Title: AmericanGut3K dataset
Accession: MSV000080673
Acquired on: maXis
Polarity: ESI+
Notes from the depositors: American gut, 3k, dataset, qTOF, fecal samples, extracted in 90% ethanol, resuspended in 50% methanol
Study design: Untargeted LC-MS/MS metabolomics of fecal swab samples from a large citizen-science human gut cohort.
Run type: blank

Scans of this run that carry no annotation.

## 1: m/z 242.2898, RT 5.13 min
{"peaks": {"207.1666": 100, "220.0915": 100, "201.9336": 81, "222.9709": 81, "151.0933": 63}}

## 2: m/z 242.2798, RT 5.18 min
{"peaks": {"181.1177": 100, "159.1097": 71, "85.1000": 64, "142.9493": 40, "154.9424": 40}}

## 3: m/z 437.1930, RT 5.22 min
{"peaks": {"437.1964": 100, "391.1487": 13, "123.0832": 12, "167.1275": 11, "222.0271": 11, "335.1743": 11, "293.2094": 10, "406.8182": 10, "336.9517": 9, "392.2042": 9, "419.3440": 9, "233.0268": 9, "399.2047": 9, "353.0769": 8, "375.1321": 8, "154.9421": 8, "226.0059": 8, "242.2892": 8, "399.0992": 8, "312.9402": 7, "341.9544": 7, "199.1041": 7, "379.2005": 6, "381.2414": 5}}

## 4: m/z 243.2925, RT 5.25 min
{"peaks": {"85.1003": 100, "93.9642": 51, "192.9250": 49, "186.9948": 43, "151.0046": 41, "223.0416": 39}}

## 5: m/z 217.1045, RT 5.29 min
{"peaks": {"217.1042": 100, "177.0081": 15, "146.0353": 10, "151.9414": 9, "140.9918": 8, "158.9033": 7, "156.0917": 6, "181.1238": 6, "200.1378": 5}}

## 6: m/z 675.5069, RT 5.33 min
{"peaks": {"117.0878": 100, "657.4681": 57, "675.5045": 40, "233.1812": 34, "175.1323": 28, "571.9718": 28, "661.6833": 26, "339.2771": 25, "341.4172": 24, "460.9833": 24, "475.9870": 24, "633.0148": 23, "130.9801": 21, "176.1387": 21, "305.0081": 21, "342.8130": 18, "367.2627": 18, "492.8412": 18, "655.0193": 18, "472.3661": 17, "673.2017": 17, "383.4392": 16, "577.0259": 16, "415.1981": 15, "657.5566": 15}}

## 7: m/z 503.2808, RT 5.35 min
{"peaks": {"503.2807": 100, "457.2929": 14, "458.1703": 12, "388.9220": 11, "352.0537": 10, "325.0380": 10, "383.1053": 9, "491.2907": 9, "313.1827": 8, "463.1585": 8, "196.1805": 7, "427.1585": 7, "490.0766": 7, "413.1753": 6, "368.2538": 5, "413.2455": 5}}

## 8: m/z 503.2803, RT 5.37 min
{"peaks": {"503.2849": 100, "400.2480": 14, "436.0124": 12, "501.3448": 11, "119.1036": 11, "194.9129": 11, "397.0349": 9, "459.1479": 9, "315.1920": 7, "437.1468": 7, "458.2877": 7, "501.0280": 7, "89.0627": 6, "157.9962": 6, "158.9268": 6, "298.9455": 6, "339.0397": 6, "340.8416": 6, "359.2362": 6, "440.1477": 6, "187.9113": 5, "340.2337": 5, "413.1635": 5, "463.1844": 5}}

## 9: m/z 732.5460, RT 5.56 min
{"peaks": {"732.5510": 100, "117.0943": 56, "644.0015": 26, "377.0181": 22, "715.5049": 21, "233.1647": 17, "399.6636": 17, "175.1298": 16, "654.5784": 16, "176.1417": 16, "690.0623": 16, "641.1066": 14, "451.2714": 14, "582.0652": 14, "355.1964": 13, "557.3079": 13, "291.2160": 13, "159.1347": 12, "549.7148": 12, "714.1585": 12, "207.1149": 12, "551.1469": 12, "177.1380": 11, "514.6683": 11, "119.0021": 10, "115.0269": 10, "149.0146": 10, "409.2693": 10, "246.9846": 9, "487.3235": 9, "562.5032": 8, "666.1008": 8}}

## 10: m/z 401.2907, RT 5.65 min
{"peaks": {"401.2850": 100, "386.9964": 12, "382.9970": 11, "169.8933": 10, "356.9965": 10, "227.1971": 9, "377.0103": 9, "133.9697": 9, "348.9950": 9, "127.1495": 7, "366.9941": 7, "375.9037": 7, "310.1472": 6, "357.1135": 6, "134.9711": 6, "245.0833": 6, "339.1039": 6, "115.9551": 6, "292.2281": 6, "215.9161": 5, "361.8706": 5, "214.1508": 5, "383.3401": 5, "398.9643": 5, "246.9807": 5, "365.0238": 4, "378.6968": 4}}

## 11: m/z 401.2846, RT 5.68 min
{"peaks": {"401.2887": 100, "115.9592": 11, "247.9312": 11, "366.9809": 11, "376.1751": 11, "378.0026": 10, "399.2686": 10, "228.0797": 10, "255.9655": 10, "105.0700": 9, "100.9662": 8, "126.9680": 8, "173.9645": 8, "269.9612": 8, "272.9783": 8, "376.9894": 8, "163.9852": 7, "269.1541": 7, "326.9996": 7, "386.9050": 7, "201.0516": 6, "274.9321": 6, "187.0535": 6, "320.9988": 6, "133.1006": 6, "350.9635": 6, "114.0538": 5}}

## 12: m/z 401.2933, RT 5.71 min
{"peaks": {"151.9818": 100, "399.2841": 85, "203.0716": 64, "123.0141": 62, "346.9934": 62, "332.9300": 56, "258.9989": 53, "115.9577": 51, "331.9893": 51, "216.0658": 49, "349.9591": 49, "149.9828": 47, "254.9243": 47, "260.8698": 47, "81.0289": 45, "116.9553": 45, "186.9601": 45, "287.9395": 45, "140.1004": 44, "309.2751": 44, "377.9959": 44, "159.1128": 42, "243.9403": 42, "312.0145": 40, "356.9919": 40, "398.3312": 40, "247.9757": 38, "133.9738": 36, "236.1647": 36, "245.9405": 36, "132.9559": 35, "287.0174": 33, "294.9963": 33, "274.9211": 29, "311.2899": 29, "361.1888": 29}}

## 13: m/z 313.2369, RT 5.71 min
{"peaks": {"85.0317": 100, "111.1154": 97, "253.1396": 75, "281.0497": 75, "120.0788": 67, "268.0910": 56, "289.1729": 50, "275.9091": 47, "135.1169": 44}}

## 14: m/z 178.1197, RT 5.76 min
{"peaks": {"178.1223": 100, "119.0474": 36, "91.0536": 8, "167.0257": 5}}

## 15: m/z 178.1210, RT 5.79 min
{"peaks": {"178.1225": 100, "119.0475": 30, "119.0024": 10, "91.0564": 9, "121.0984": 8, "112.9915": 6, "116.9806": 5}}

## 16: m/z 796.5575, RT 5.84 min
{"peaks": {"796.5457": 100, "644.0175": 3, "157.1251": 3, "401.7962": 3, "660.9712": 2, "731.0042": 2, "499.0326": 2, "695.8584": 2, "776.5612": 2, "782.9478": 2, "292.9067": 2, "663.9842": 2, "777.0267": 2, "580.1117": 2, "496.2500": 2, "727.0901": 2, "751.8795": 2, "642.7986": 2, "776.2970": 2, "337.1643": 2, "523.2843": 2, "646.9774": 2, "792.1254": 2, "702.0982": 1, "715.6161": 1, "731.9316": 1, "794.5632": 1}}

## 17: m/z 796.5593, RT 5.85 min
{"peaks": {"796.5488": 100, "792.5787": 5, "596.2277": 4, "729.9343": 3, "149.0058": 3, "751.9767": 3, "662.9116": 3, "685.5490": 3, "751.4528": 3, "792.5202": 3, "177.0101": 3, "413.1941": 3, "445.2737": 3, "157.0498": 3, "275.1849": 3, "387.2571": 3, "716.4182": 2, "793.0209": 2, "219.0231": 2, "311.9581": 2, "782.1267": 2, "234.1780": 2, "453.0924": 2, "621.4130": 2, "792.7823": 2, "538.2659": 2, "690.1949": 2, "739.7542": 2, "792.8242": 2, "266.9946": 2, "169.0232": 2, "525.1681": 2, "585.0906": 2, "711.9332": 2, "737.4893": 2, "738.9572": 2}}

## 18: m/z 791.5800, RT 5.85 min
{"peaks": {"117.0910": 100, "791.5840": 74, "175.1321": 64, "773.5632": 50, "709.9695": 48, "575.2685": 43, "233.1740": 40, "641.3922": 36, "252.1626": 35, "525.0273": 34, "169.0214": 31, "448.5368": 31, "683.0427": 29, "168.0293": 27, "515.2914": 26, "622.8803": 25, "736.6100": 24, "767.0429": 23, "752.1260": 22, "263.0597": 21, "357.0951": 21, "524.3874": 21, "584.3561": 21, "755.0571": 21, "789.5590": 21, "115.0713": 20, "467.3290": 20, "723.0895": 20, "774.9695": 20, "561.3589": 19, "600.4395": 19, "620.9961": 19, "678.0601": 19, "774.5718": 19, "431.3022": 18, "465.3438": 18}}

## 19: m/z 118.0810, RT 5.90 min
{"peaks": {"118.0854": 100, "117.0694": 10}}

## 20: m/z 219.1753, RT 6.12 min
{"peaks": {"219.1768": 100, "188.0829": 8, "166.9830": 6, "135.9201": 5, "189.1292": 5}}

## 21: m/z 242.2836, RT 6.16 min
{"peaks": {"242.2865": 100, "208.1131": 11, "158.9878": 9, "141.1626": 7, "229.9561": 6, "155.1036": 5, "85.1015": 5, "224.1616": 5, "183.1955": 4, "223.2065": 4, "161.0233": 4}}

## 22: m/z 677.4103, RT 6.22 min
{"peaks": {"677.4016": 100, "427.1063": 11, "631.3835": 11, "132.0114": 10, "242.0267": 10, "543.3481": 10, "268.2581": 10, "163.9921": 8, "671.0294": 8, "632.3956": 7, "429.1003": 7, "492.3657": 7, "562.3783": 7, "481.1477": 6, "166.9824": 6, "342.2117": 6, "470.3140": 6, "664.2520": 6, "675.2706": 6, "675.4260": 5, "372.9661": 5, "641.0091": 5, "674.3178": 5}}

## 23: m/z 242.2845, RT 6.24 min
{"peaks": {"242.2861": 100, "85.1002": 12, "229.9610": 4}}

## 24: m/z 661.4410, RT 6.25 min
{"peaks": {"661.4445": 100, "659.4461": 30, "89.0578": 18, "133.0876": 18, "227.2016": 17, "320.8814": 16, "306.0783": 15, "470.8568": 15, "622.0390": 15, "650.0078": 15, "171.0712": 12, "476.8384": 12, "641.4501": 12, "271.0888": 11, "104.9328": 11, "269.0630": 11, "327.7823": 10, "605.3497": 10, "620.1367": 10, "637.0254": 10, "607.9548": 9, "616.9642": 9}}

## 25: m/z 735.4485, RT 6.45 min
{"peaks": {"735.4518": 100, "689.4467": 36, "623.0056": 15, "498.3062": 11, "644.0090": 11, "559.9835": 9, "437.1906": 9, "438.2379": 8, "88.0464": 8, "494.0019": 8, "632.4136": 8, "722.1464": 8, "223.1308": 7, "548.3311": 7, "619.3118": 7, "733.4167": 7, "232.9772": 7, "285.1716": 7, "344.1801": 6, "715.0434": 6, "433.2385": 6, "631.3956": 6, "712.3538": 6, "695.0375": 5, "733.5264": 5}}

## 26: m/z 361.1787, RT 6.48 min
{"peaks": {"361.1753": 100, "338.7647": 11, "171.0634": 8, "240.0237": 8, "199.0717": 7, "196.8243": 7, "203.1161": 6, "342.2759": 6, "251.2323": 5, "200.0754": 5, "288.8304": 5, "341.2443": 5, "359.1932": 5, "283.1841": 4, "267.1790": 4}}

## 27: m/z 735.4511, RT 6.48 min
{"peaks": {"735.4540": 100, "359.7465": 10, "283.0549": 9, "689.4594": 9, "243.0257": 8, "445.1244": 8, "691.4487": 8, "311.1753": 7, "733.5505": 7, "541.0706": 7, "313.2683": 6, "335.2577": 6, "631.3887": 6, "732.5009": 6, "632.3959": 6, "719.3074": 6, "650.4760": 6, "720.0541": 6, "561.9965": 5, "689.3926": 5}}

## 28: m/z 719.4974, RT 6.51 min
{"peaks": {"719.4871": 100, "548.5611": 13, "218.9195": 11, "661.7155": 10, "393.2988": 9, "634.2207": 9, "716.4897": 8, "479.0424": 8, "702.4690": 8, "153.1643": 7, "359.0378": 7, "233.1786": 7, "265.2548": 7, "306.2731": 7, "339.2196": 7, "686.2171": 6, "256.8202": 6, "358.9258": 6, "347.2195": 6, "715.5329": 6, "463.1525": 5}}

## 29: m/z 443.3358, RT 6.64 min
{"peaks": {"443.3319": 100, "422.9906": 12, "441.3164": 11, "285.9782": 11, "151.0762": 9, "282.9803": 9, "383.2790": 8, "221.1273": 8, "203.1781": 7, "299.2609": 7, "386.2728": 7, "85.0997": 7}}

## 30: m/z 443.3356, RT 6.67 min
{"peaks": {"443.3380": 100, "441.3163": 5, "427.1290": 5, "119.0842": 5, "382.7495": 5, "409.2647": 5, "367.1743": 4, "348.2466": 4, "273.9346": 4, "418.3136": 4, "369.1629": 3, "399.2366": 3}}

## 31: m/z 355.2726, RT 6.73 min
{"peaks": {"331.3087": 100, "313.2950": 28, "333.2990": 27, "353.2158": 26, "295.8770": 25, "77.0046": 23, "326.9055": 20, "332.3191": 20, "314.2945": 20, "332.2950": 20, "95.0196": 19, "113.0749": 18, "273.2264": 16, "227.1238": 14, "309.2558": 14}}

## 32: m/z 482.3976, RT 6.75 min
{"peaks": {"465.3803": 100, "482.4045": 61, "283.1736": 56, "133.0845": 32, "466.3811": 32, "177.1153": 14, "284.1757": 14, "337.2784": 11, "117.0933": 10, "366.2387": 9, "81.0311": 8, "195.1224": 8, "443.0028": 8, "185.1146": 7, "260.9723": 7, "113.1294": 7, "465.8203": 7, "479.3745": 7, "242.2675": 7, "209.0894": 6, "373.2210": 6, "175.1392": 6, "239.1464": 6, "480.3211": 6, "289.1949": 6, "468.3878": 6, "354.9071": 6, "87.0442": 5, "213.1321": 5, "277.2201": 5, "304.9831": 5, "421.3621": 5, "423.1183": 5, "467.7329": 5, "474.8410": 5, "479.4290": 5}}

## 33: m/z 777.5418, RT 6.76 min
{"peaks": {"777.5326": 100, "773.5853": 12, "233.1716": 8, "669.3574": 8, "476.6827": 7, "660.4499": 7, "674.8542": 7, "292.2237": 6, "292.8409": 6, "719.7382": 6, "774.5438": 6, "89.0436": 5, "339.2886": 5, "729.9431": 5, "611.0866": 5, "201.1700": 5, "235.0617": 5, "609.5474": 5, "716.4033": 5, "87.0412": 5, "408.3137": 4, "551.2775": 4, "602.0105": 4, "482.1004": 4, "731.2768": 4, "714.9413": 4, "774.1777": 4, "519.2150": 4, "642.4789": 4, "703.0484": 4, "635.9025": 4, "242.2794": 4, "386.7048": 4, "431.1137": 4, "156.0744": 3, "157.1236": 3}}

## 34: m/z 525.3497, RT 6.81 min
{"peaks": {"525.3494": 100, "509.4002": 31, "327.2022": 17, "186.1221": 14, "496.8561": 14, "184.0716": 13, "215.1562": 13, "127.1452": 11, "480.7951": 11, "305.2594": 10, "85.0989": 10, "341.9816": 9, "522.8436": 9, "113.1334": 8, "133.0834": 8, "283.2661": 8, "107.0843": 7, "166.9816": 7, "238.7262": 7, "371.2378": 7, "441.8031": 7, "233.1701": 6, "523.2967": 6, "503.3344": 5}}

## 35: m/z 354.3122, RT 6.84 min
{"peaks": {"331.3058": 100, "313.2841": 47, "147.0812": 36, "349.3020": 35, "332.2975": 34, "105.0393": 29, "113.0802": 23, "314.2931": 23, "93.0569": 21, "107.0507": 21, "77.0048": 20, "103.0563": 20, "295.2895": 20, "117.0697": 17, "335.2852": 17, "312.1399": 16, "324.3032": 16}}

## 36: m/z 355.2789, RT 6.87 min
{"peaks": {"355.2821": 100, "313.2924": 13, "331.3001": 10, "77.0036": 8, "93.0356": 4, "314.7192": 4, "99.0608": 4, "111.0598": 4, "119.0875": 4, "350.3132": 4, "330.3134": 4, "318.2354": 3, "83.0785": 3, "121.1019": 3, "222.0380": 3, "314.2873": 3, "245.2306": 2, "352.0282": 2}}

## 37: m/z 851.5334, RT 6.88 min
{"peaks": {"851.5361": 100, "805.5162": 15, "847.5897": 13, "270.8615": 13, "164.9216": 10, "241.1035": 10, "197.0783": 9, "285.1331": 9, "246.1061": 9, "123.1131": 8, "511.1569": 8, "660.4133": 8, "188.9310": 8, "198.0840": 8, "194.9994": 8, "311.2577": 7, "480.2415": 7, "216.9875": 7, "476.7536": 7, "494.1755": 7, "123.0779": 6, "288.1951": 6, "285.1592": 6, "228.8957": 6, "794.8976": 6, "804.1379": 6, "849.4398": 6, "201.1204": 5, "281.0043": 5, "649.4119": 5, "800.0874": 5, "571.2281": 5, "690.4563": 5, "715.4359": 5, "759.5322": 5, "846.5740": 5}}

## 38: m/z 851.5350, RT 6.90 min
{"peaks": {"851.5407": 100, "805.5427": 12, "807.5330": 9, "309.1555": 9, "806.5275": 8, "241.1006": 7, "316.1784": 7, "848.5785": 7, "807.3638": 6, "805.4863": 6, "244.0955": 5, "130.0875": 5, "479.2639": 5, "203.1317": 5, "369.2871": 5, "437.2355": 5, "765.4868": 5, "393.3364": 5, "808.5554": 5, "813.0286": 5, "840.1478": 5, "205.8602": 4, "227.1202": 4, "766.9372": 4, "681.3362": 4, "731.6063": 4, "281.1531": 4, "284.9703": 4, "847.6041": 4, "602.9510": 3}}

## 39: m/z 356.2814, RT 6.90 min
{"peaks": {"131.0906": 100, "111.0545": 87, "99.0641": 85, "332.3056": 80, "354.3173": 77, "331.3058": 69, "117.0727": 67, "196.1238": 62, "225.1850": 51, "161.1419": 49, "160.9687": 48, "77.0052": 46, "282.3020": 46, "301.1266": 41, "312.8358": 41, "135.0841": 39, "314.1215": 38, "82.0735": 36, "95.0145": 34, "135.1550": 34, "134.9576": 31, "93.0338": 30, "101.0537": 30}}

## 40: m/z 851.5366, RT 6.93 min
{"peaks": {"851.5372": 100, "747.4783": 16, "805.5297": 15, "690.4630": 10, "87.0401": 8, "508.4588": 7, "197.0874": 7, "285.2592": 7, "416.8015": 7, "216.0906": 6, "244.0927": 6, "806.4918": 5, "503.3027": 5, "573.3666": 5, "730.3005": 5, "813.5887": 5, "386.3961": 5, "741.0013": 5, "783.4294": 5, "809.0302": 5, "432.9783": 4, "717.5762": 4, "153.1624": 4, "532.3267": 4}}
